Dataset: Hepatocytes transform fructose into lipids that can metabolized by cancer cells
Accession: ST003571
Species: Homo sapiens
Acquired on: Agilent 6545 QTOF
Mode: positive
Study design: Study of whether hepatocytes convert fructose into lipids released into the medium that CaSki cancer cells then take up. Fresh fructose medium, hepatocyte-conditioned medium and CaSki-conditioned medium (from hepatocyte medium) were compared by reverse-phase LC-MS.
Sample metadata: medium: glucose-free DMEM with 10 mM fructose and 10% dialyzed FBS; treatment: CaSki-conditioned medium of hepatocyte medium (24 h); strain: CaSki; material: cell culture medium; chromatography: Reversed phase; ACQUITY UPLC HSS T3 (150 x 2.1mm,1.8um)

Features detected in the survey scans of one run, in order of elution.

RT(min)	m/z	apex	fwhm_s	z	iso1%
18.12	284.3	3.3e2	3	-	-
18.13	936.6	3.0e2	4	-	-
18.17	672.4	2.8e2	4	-	-
18.17	216.9	2.6e2	4	-	-
18.21	450.4	3.7e2	5	-	-
18.23	704.5	3.4e2	13	-	-
18.27	484.4	3.2e2	8	-	-
18.30	164.9	2.8e2	4	-	-
18.30	892.5	3.3e2	17	-	-
18.32	216.9	3.7e2	7	-	-
18.33	576.5	3.4e2	4	-	-
18.34	440.4	2.6e2	5	-	-
18.35	539.5	3.3e2	5	-	-
18.38	716.4	3.5e2	19	-	-
18.39	199.0	2.9e2	7	-	-
18.40	626.6	4.9e2	8	-	-
18.40	704.5	3.7e2	2	-	-
18.41	164.9	3.4e2	6	-	-
18.49	778.7	3.5e2	10	-	-
18.53	515.4	4.5e2	7	-	-
18.59	704.5	3.5e2	23	-	-
18.61	892.5	3.8e2	25	-	-
18.62	572.4	5.3e2	94	-	-
18.62	164.9	3.0e2	12	-	-
18.63	484.4	4.7e2	16	-	-
18.63	284.3	3.8e2	7	-	-
18.64	848.5	4.5e2	189	-	-
18.64	936.6	3.2e2	11	-	-
18.64	440.4	2.9e2	11	-	-
18.67	288.9	5.7e2	33	-	-
18.67	716.4	3.6e2	13	-	-
18.68	216.9	3.3e2	22	-	-
18.77	580.4	3.2e2	4	-	-
18.85	1365.9	5.6e2	6	-	-
18.85	944.7	2.5e2	4	-	-
18.86	770.4	4.1e2	5	-	-
18.90	892.5	2.7e2	7	-	-
18.93	716.4	3.1e2	7	-	-
18.94	159.0	4.0e2	8	-	-
18.94	216.9	3.4e2	16	-	-
18.97	164.9	3.2e2	6	-	-
19.04	284.3	3.9e2	3	-	-
19.06	440.4	2.4e2	4	-	-
19.08	704.5	4.2e2	19	-	-
19.08	484.4	4.2e2	30	-	-
19.12	714.6	4.4e2	5	-	-
19.15	936.6	2.7e2	4	-	-
19.16	559.5	2.8e2	5	-	-
19.17	748.5	3.1e2	5	-	-
19.18	722.5	3.1e2	5	-	-
19.21	164.9	3.6e2	8	-	-
19.22	766.6	4.9e2	6	-	-
19.23	288.9	4.4e2	48	-	-
19.27	779.8	4.9e2	4	-	-
19.27	674.6	4.8e2	4	-	-
19.27	159.0	4.0e2	13	-	-
19.28	704.5	3.3e2	10	-	-
19.31	892.5	3.3e2	22	-	-
19.31	748.5	3.2e2	7	-	-
19.32	741.6	4.0e2	4	-	-
19.35	217.0	3.2e2	4	-	-
19.37	304.3	2.5e2	5	-	-
19.43	216.9	4.8e2	37	-	-
19.43	284.3	2.5e2	5	-	-
19.46	892.5	2.7e2	4	-	-
19.48	766.6	2.9e2	13	-	-
19.51	569.4	2.8e2	2	-	-
19.51	748.5	3.3e2	3	-	-
19.56	716.4	3.7e2	26	-	-
19.60	159.0	3.6e2	10	-	-
19.72	704.5	3.7e2	7	-	-
19.74	892.5	3.6e2	14	-	-
19.76	264.9	5.1e2	17	-	-
19.78	284.3	3.1e2	8	-	-
19.81	159.0	3.6e2	3	-	-
19.85	892.5	3.5e2	10	-	-
19.86	617.5	3.1e2	4	-	-
19.88	716.4	3.8e2	50	-	-
19.88	596.5	2.7e2	3	-	-
19.90	686.2	5.2e2	2	-	-
19.90	620.6	4.1e2	3	-	-
19.90	704.5	3.7e2	14	-	-
19.92	484.4	4.2e2	43	-	-
19.95	652.7	2.9e2	6	-	-
19.98	618.6	5.6e2	4	-	-
19.99	284.3	3.2e2	4	-	-
19.99	440.4	3.2e2	7	-	-
20.00	576.5	4.7e2	8	-	-
20.00	150.1	3.9e2	5	-	-
20.02	748.5	3.2e2	11	-	-
20.06	159.0	2.9e2	10	-	-
20.10	216.9	4.8e2	63	-	-
20.11	685.4	3.5e2	16	-	-
20.21	752.6	4.0e2	12	-	-
20.24	440.4	2.5e2	2	-	-
20.26	663.5	3.4e2	16	-	-
20.27	159.0	2.7e2	4	-	-
20.31	908.6	2.7e2	4	-	-
20.33	704.5	4.2e2	11	-	-
20.36	748.5	2.9e2	13	-	-
20.37	304.3	2.9e2	9	-	-
20.40	484.4	4.0e2	16	-	-
20.43	704.5	4.2e2	24	-	-
20.44	594.6	5.3e2	5	-	-
20.48	284.3	3.9e2	6	-	-
20.49	242.9	3.2e2	6	-	-
20.50	892.5	3.4e2	34	-	-
20.53	936.6	2.9e2	19	-	-
20.57	672.5	3.2e2	5	-	-
20.58	663.5	3.6e2	5	-	-
20.58	484.4	3.8e2	8	-	-
20.59	440.4	3.6e2	6	-	-
20.60	666.6	3.1e2	2	-	-
20.63	614.6	3.2e2	3	-	-
20.64	635.5	3.8e2	4	-	-
20.66	792.6	3.6e2	4	-	-
20.66	722.5	2.3e2	3	-	-
20.68	716.4	3.7e2	13	-	-
20.68	242.9	3.2e2	9	-	-
20.69	802.6	3.6e2	2	-	-
20.70	748.5	3.4e2	8	-	-
20.70	744.5	3.2e2	4	-	-
20.71	792.6	4.8e2	2	-	-
20.73	752.6	2.8e2	4	-	-
20.76	785.2	3.8e2	3	-	-
20.76	685.4	3.0e2	3	-	-
20.78	304.3	2.7e2	4	-	-
20.79	663.5	3.6e2	4	-	-
20.80	864.5	2.6e2	11	-	-
20.81	670.6	3.6e2	3	-	-
20.84	644.6	3.9e2	5	-	-
20.85	716.4	4.2e2	13	-	-
20.85	220.9	4.1e2	10	-	-
20.87	760.5	4.6e2	85	-	-
20.88	727.6	2.3e2	2	-	-
20.89	304.3	4.0e2	9	-	-
20.89	703.6	3.9e2	8	-	-
20.90	704.5	4.3e2	17	-	-
20.91	908.6	3.3e2	4	-	-
20.95	484.4	4.3e2	46	-	-
20.95	663.5	3.9e2	19	-	-
20.95	284.3	3.0e2	5	-	-
20.97	624.6	5.2e2	10	-	-
20.97	936.6	2.9e2	3	-	-
21.02	284.3	2.9e2	3	-	-
21.04	744.5	3.9e2	22	-	-
21.07	936.6	3.1e2	5	-	-
21.09	820.6	3.8e2	6	-	-
21.09	752.6	3.2e2	10	-	-
21.09	743.5	3.0e2	7	-	-
21.10	723.5	3.5e2	10	-	-
21.12	820.6	2.7e2	5	-	-
21.14	748.5	3.3e2	10	-	-
21.16	716.4	4.1e2	8	-	-
21.16	304.3	3.5e2	9	-	-
21.18	908.6	2.6e2	4	-	-
21.21	728.6	4.7e2	6	-	-
21.21	820.6	4.2e2	8	-	-
21.22	744.5	5.7e2	6	1	73
21.23	766.6	3.5e2	5	-	-
21.23	663.5	3.1e2	7	-	-
21.31	284.3	3.3e2	6	-	-
21.31	716.4	4.4e2	17	-	-
21.32	304.3	3.0e2	4	-	-
21.33	369.4	3.0e2	2	-	-
21.36	663.5	3.0e2	4	-	-
21.36	748.5	3.7e2	15	-	-
21.39	744.5	2.7e2	4	-	-
21.40	820.6	5.6e2	5	-	-
21.41	220.9	4.0e2	2	-	-
21.41	304.3	3.4e2	7	-	-
21.41	440.4	2.9e2	4	-	-
21.46	216.9	5.1e2	68	-	-
21.56	892.5	4.2e2	88	-	-
21.56	484.4	4.1e2	15	-	-
21.57	338.3	4.1e2	53	-	-
21.62	748.5	3.3e2	20	-	-
21.62	220.9	3.2e2	10	-	-
21.64	288.9	4.0e2	8	-	-
21.64	663.5	2.9e2	3	-	-
21.65	672.6	3.6e2	6	-	-
21.66	722.5	2.6e2	7	-	-
21.70	716.4	3.6e2	18	-	-
21.70	936.6	3.4e2	4	-	-
21.70	284.3	3.2e2	4	-	-
21.89	704.5	4.2e2	73	-	-
21.89	716.4	2.8e2	4	-	-
21.90	338.3	3.9e2	8	-	-
21.91	783.6	3.9e2	5	-	-
21.92	284.3	3.2e2	7	-	-
21.94	288.9	3.9e2	22	-	-
21.94	304.3	3.8e2	7	-	-
21.96	748.5	3.3e2	12	-	-
21.99	572.4	5.0e2	35	-	-
21.99	383.3	3.7e2	4	-	-
22.05	440.4	2.9e2	4	-	-
22.07	369.4	3.3e2	6	-	-
22.07	716.4	2.9e2	6	-	-
22.08	663.5	2.9e2	2	-	-
22.17	284.3	2.3e2	2	-	-
